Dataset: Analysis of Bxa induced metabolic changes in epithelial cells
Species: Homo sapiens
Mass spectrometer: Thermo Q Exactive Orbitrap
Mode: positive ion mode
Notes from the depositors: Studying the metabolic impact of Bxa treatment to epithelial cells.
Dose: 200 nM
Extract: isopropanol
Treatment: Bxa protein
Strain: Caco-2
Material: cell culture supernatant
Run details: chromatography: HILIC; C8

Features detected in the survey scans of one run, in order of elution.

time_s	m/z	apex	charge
119	448.051	1.2e5	-
119	605.064	7.1e4	-
119	710.071	5.0e4	-
119	366.549	4.2e4	-
119	418.554	3.4e4	-
119	392.316	3.2e4	-
119	472.556	3.2e4	-
119	79.008	2.5e4	-
119	311.549	2.2e4	-
119	194.070	2.2e4	-
119	473.554	2.0e4	-
119	505.049	2.0e4	-
119	732.547	1.8e4	-
119	553.059	1.6e5	-
119	551.062	1.1e5	-
119	419.553	4.3e4	-
119	688.521	4.1e4	1
119	658.067	4.0e4	-
119	286.274	3.5e4	1
119	79.229	2.9e4	-
119	234.041	2.8e4	-
119	420.551	2.8e4	-
119	71.037	2.2e4	-
119	716.026	2.1e4	-
120	499.058	1.7e5	-
120	497.061	1.3e5	1
120	289.041	9.3e4	-
120	181.038	8.6e4	-
120	395.048	7.4e4	-
120	607.061	6.8e4	-
120	442.060	6.1e4	-
120	450.048	4.7e4	-
120	344.042	4.3e4	-
120	471.557	3.0e4	-
120	392.052	2.9e4	-
120	359.335	2.8e4	-
120	316.285	2.7e4	-
120	397.045	2.3e4	-
120	394.049	2.2e4	-
120	79.230	2.1e4	-
120	343.006	1.7e4	-
120	501.055	1.3e5	-
120	721.056	7.3e4	-
120	365.551	4.8e4	-
120	495.064	4.4e4	-
120	609.058	4.0e4	-
120	337.052	2.9e4	-
120	746.563	2.3e4	-
120	707.076	1.2e5	-
120	503.052	5.9e4	-
120	232.044	5.7e4	-
120	603.067	3.7e4	-
120	662.061	3.3e4	-
120	88.064	2.5e4	-
120	550.629	2.0e4	1
120	723.053	1.9e4	-
121	660.064	5.0e4	-
121	79.008	1.8e4	-
122	316.321	1.8e5	1
122	331.304	4.9e4	-
122	656.070	2.5e4	-
122	664.059	1.8e4	-
125	413.138	1.7e4	-
126	381.112	1.0e5	1
126	383.128	5.4e4	1
126	397.143	3.4e4	1
126	382.144	2.1e4	-
126	365.117	3.2e4	1
126	310.062	1.7e4	-
127	74.096	3.6e4	-
127	199.180	1.7e4	-
128	407.016	2.2e4	-
129	262.144	2.1e4	-
130	244.118	2.3e4	-
130	120.044	1.7e4	-
131	246.134	2.1e4	-
131	359.218	4.4e4	1
131	195.076	2.9e4	-
132	132.102	5.2e4	-
132	203.081	1.1e5	-
133	235.133	3.4e4	1
134	394.353	6.1e4	1
134	408.369	2.5e4	1
134	158.154	2.1e4	-
134	708.512	1.8e4	-
134	399.251	1.0e5	1
134	336.326	2.1e4	1
134	318.191	1.8e4	-
134	380.337	5.8e4	1
134	195.088	3.1e4	-
134	377.326	1.8e4	-
135	363.311	2.1e4	-
135	458.348	1.9e4	-
135	252.144	8.0e4	1
135	257.100	7.5e4	1
135	280.176	6.1e4	-
135	256.227	5.9e4	-
135	173.081	5.3e4	-
135	444.332	3.4e4	1
135	280.118	3.3e4	-
135	352.306	2.1e4	-
135	351.207	1.9e4	-
135	492.324	1.8e4	-
135	258.207	1.0e5	1
135	262.129	6.1e4	-
135	315.134	3.4e4	1
135	272.222	3.2e4	-
135	232.191	3.2e4	-
135	345.202	3.1e4	-
135	254.212	2.8e4	-
135	135.047	1.9e4	-
135	532.932	1.8e4	-
136	242.212	1.7e5	1
136	452.395	9.4e4	1
136	211.169	8.0e4	1
136	193.159	7.0e4	-
136	191.128	6.7e4	-
136	273.254	6.2e4	1
136	466.411	4.0e4	1
136	175.148	3.8e4	-
136	184.170	2.8e4	-
136	240.196	2.7e4	-
136	128.107	2.6e4	-
136	250.178	2.5e4	-
136	383.095	2.4e4	-
136	232.170	2.4e4	-
136	303.217	1.9e4	-
136	225.196	1.7e4	-
136	214.180	1.4e5	1
136	289.249	6.1e4	-
136	495.992	4.3e4	1
136	272.259	2.3e4	-
136	372.348	2.0e4	-
136	266.173	1.9e4	-
136	319.296	1.8e4	-
136	200.164	1.3e5	1
136	301.119	6.4e4	1
136	731.102	5.5e4	1
136	393.020	4.2e4	1
136	252.217	3.8e4	-
136	400.122	2.8e4	1
136	333.145	2.7e4	-
136	576.536	2.6e4	1
136	115.075	2.4e4	-
137	188.067	1.9e5	-
137	131.107	1.3e5	1
137	224.186	8.6e4	1
137	156.040	8.5e4	-
137	212.165	7.9e4	1
137	73.065	7.0e4	-
137	230.175	5.7e4	-
137	199.046	4.9e4	-
137	279.094	4.2e4	-
137	218.154	3.6e4	-
137	424.364	1.1e5	1
137	229.141	4.5e4	-
137	753.084	2.4e4	1
137	365.106	2.2e4	-
138	118.065	5.5e4	-
138	117.091	3.6e4	-
138	186.149	3.0e4	-
138	548.504	8.2e4	1
138	182.154	3.2e4	-
138	198.149	3.1e4	-
138	159.065	2.6e4	-
138	149.027	2.4e4	-
138	181.069	1.8e4	-
139	105.033	1.1e5	-
139	399.028	4.8e4	-
139	178.107	3.5e4	-
139	200.089	3.3e4	-
139	250.988	1.3e5	-
139	195.088	2.1e4	-
140	102.055	3.1e4	-
140	296.128	2.0e4	-
140	361.140	1.9e4	-
140	556.055	2.5e4	-
140	488.359	2.4e4	1
140	215.125	3.3e4	-
140	109.101	2.6e4	-
141	605.064	2.9e4	-
141	355.076	2.4e4	-
141	155.107	3.3e4	-
141	607.061	2.9e4	-
142	172.133	1.6e5	1
142	251.185	5.8e4	-
142	714.065	4.4e4	-
142	712.068	4.4e4	-
142	442.060	2.9e4	-
142	450.048	1.9e4	-
142	171.149	9.7e4	1
142	554.058	6.1e4	-
142	448.051	4.9e4	-
142	389.057	3.0e4	-
142	340.106	1.9e4	-
143	551.062	3.4e4	-
143	127.050	2.5e4	-
143	660.064	2.2e4	-
143	446.054	7.5e4	-
143	552.061	7.0e4	-
143	393.051	6.0e4	-
143	553.059	5.0e4	-
143	550.064	3.4e4	-
143	658.067	2.2e4	-
143	609.058	1.8e4	-
143	499.058	7.8e4	-
143	391.054	6.7e4	-
143	497.061	6.5e4	-
143	707.076	6.0e4	-
143	495.063	2.1e4	-
144	444.057	7.3e4	-
144	663.454	5.3e4	1
144	395.048	3.4e4	-
144	223.027	3.2e4	-
144	716.062	3.1e4	-
144	151.006	2.9e4	-
144	295.048	2.7e4	-
144	91.054	2.0e4	-
144	307.165	1.7e4	-
144	283.050	1.2e5	-
144	76.039	9.7e4	-
144	501.055	5.7e4	-
144	680.481	5.4e4	1
144	245.983	2.5e4	-
144	409.180	2.3e4	-
144	289.041	3.7e4	-
144	503.052	2.6e4	-
145	161.046	1.3e5	-
145	355.077	2.1e4	-
145	195.085	9.0e4	-
145	555.056	2.6e4	-
145	273.169	5.4e4	-
145	339.049	1.8e4	-
146	216.196	1.9e4	-
146	196.170	1.9e5	-
146	180.102	1.6e5	1
146	170.118	2.2e4	-
147	162.047	2.8e4	-
147	160.037	1.8e4	-
148	160.038	7.5e4	-
148	176.066	3.4e4	-
149	91.055	2.8e4	-
149	160.038	1.1e5	-
149	160.036	3.0e4	-
150	160.039	1.2e5	-
150	335.131	2.7e4	-
150	160.051	2.7e4	-
150	336.121	2.1e4	-
151	335.116	1.6e5	-
151	160.047	9.1e4	-
151	160.048	6.6e4	-
151	176.066	4.8e4	-
151	466.201	4.6e4	1
151	359.084	1.0e5	-
151	335.090	6.4e4	-
151	348.102	3.6e4	1
151	115.040	2.4e4	-
152	161.040	5.3e4	-
152	289.101	3.5e4	-
152	375.060	2.0e4	-
153	301.119	2.4e4	-
153	173.453	2.4e4	-
153	116.033	2.0e4	-
153	373.062	1.8e5	1
153	686.232	1.6e5	1
153	494.142	1.6e5	1
153	161.042	1.3e5	-
153	351.101	1.2e5	-
153	669.205	9.4e4	-
153	83.776	5.6e4	-
153	268.101	5.3e4	-
153	83.777	5.1e4	-
153	142.032	4.8e4	-
153	289.080	3.7e4	-
153	381.112	3.6e4	1
153	476.035	3.4e4	1
153	91.055	3.2e4	-
153	130.050	2.6e4	-
153	76.798	2.5e4	-
153	360.087	2.5e4	-
153	452.186	2.4e4	-
153	623.179	2.2e4	-
153	334.730	1.8e4	-
153	120.044	7.2e4	1
153	510.170	5.5e4	1
153	336.093	1.9e4	-
153	337.021	1.8e4	-
153	333.207	1.7e4	-
154	189.069	8.3e4	-
154	193.143	1.2e5	-
154	91.055	3.4e4	-
154	178.075	3.2e4	-
154	178.077	3.1e4	-
154	371.064	2.8e4	1
154	378.149	2.6e4	-
154	369.067	8.4e4	-
154	331.075	5.5e4	-
154	338.114	3.6e4	-
154	352.105	2.6e4	-
154	335.082	2.4e4	-
155	694.186	2.8e4	-
155	367.096	7.5e4	1
155	670.208	3.0e4	-
155	173.454	1.9e4	-
156	321.091	2.5e4	-
157	333.091	1.5e5	-
157	354.139	2.3e4	-
157	193.143	1.4e5	1
157	144.048	2.0e4	-
157	160.039	1.1e5	-
157	160.051	2.6e4	-
158	336.124	2.3e4	-
158	306.099	4.0e4	-
158	176.067	3.6e4	-
158	334.094	2.6e4	-
158	120.081	1.8e4	-
158	353.117	1.1e5	1
158	366.149	7.6e4	-
158	179.128	7.3e4	1
158	257.129	5.4e4	-
158	351.081	4.8e4	-
158	424.154	3.7e4	-
158	434.211	2.4e4	-
159	336.123	2.9e4	-
159	484.191	2.4e4	1
160	173.454	1.9e4	-
160	177.043	1.6e5	-
161	160.039	6.6e4	-
161	176.067	2.3e4	-
161	179.041	1.8e5	-
161	220.111	2.4e4	-
162	335.118	8.4e4	-
162	576.199	2.2e4	1
162	181.038	5.3e4	-
163	184.097	3.5e4	-
164	259.189	7.1e4	-
165	202.107	1.6e5	-
165	220.111	5.9e4	-
166	200.092	3.0e4	-
168	196.170	1.7e5	-
169	340.118	4.1e4	1
170	184.097	9.8e4	-
170	363.194	9.5e4	1
170	246.114	1.7e5	-
170	447.215	1.5e5	1
170	245.118	3.8e4	-
170	446.219	3.2e4	-
170	469.197	2.2e4	-
170	320.140	2.1e4	-
170	551.189	1.8e4	-
170	90.055	8.5e4	-
171	323.096	3.0e4	-
171	192.052	8.1e4	-
172	319.139	1.4e5	-
172	221.116	4.2e4	-
172	324.092	1.1e5	-
172	362.197	2.7e4	-
172	318.141	2.1e4	-
172	228.104	2.0e4	-
173	196.170	1.9e5	-
173	127.050	8.9e4	-
173	165.112	5.3e4	-
174	196.170	1.8e5	-
174	203.081	9.4e4	-
175	222.124	2.8e4	-
175	192.052	9.1e4	-
176	220.112	5.3e4	-
177	220.113	3.7e4	-
178	203.081	9.8e4	1
179	235.133	2.0e4	-
179	113.034	4.1e4	-
180	422.110	2.1e4	-
182	100.076	5.3e4	-
182	156.081	1.8e4	-
183	203.081	1.1e5	-
183	616.177	2.0e4	1
184	238.107	2.2e4	-
184	471.557	1.9e4	-
184	417.555	1.8e4	-
185	88.064	1.8e4	-
185	152.118	2.3e4	-
186	419.553	2.5e4	-
186	392.052	2.3e4	-
186	407.078	1.8e4	-
186	179.041	1.6e5	-
187	146.081	1.5e5	-
187	408.075	2.3e4	-
187	266.104	6.0e4	-
187	364.122	1.9e4	-
189	146.081	1.7e5	1
189	418.554	2.4e4	-
190	179.041	1.6e5	-
190	203.081	1.1e5	-
191	128.071	3.9e4	-
192	179.041	1.6e5	-
192	172.097	3.3e4	-
194	548.504	3.9e4	-
194	195.088	2.4e4	-
195	160.043	1.2e5	-
195	203.081	1.1e5	-
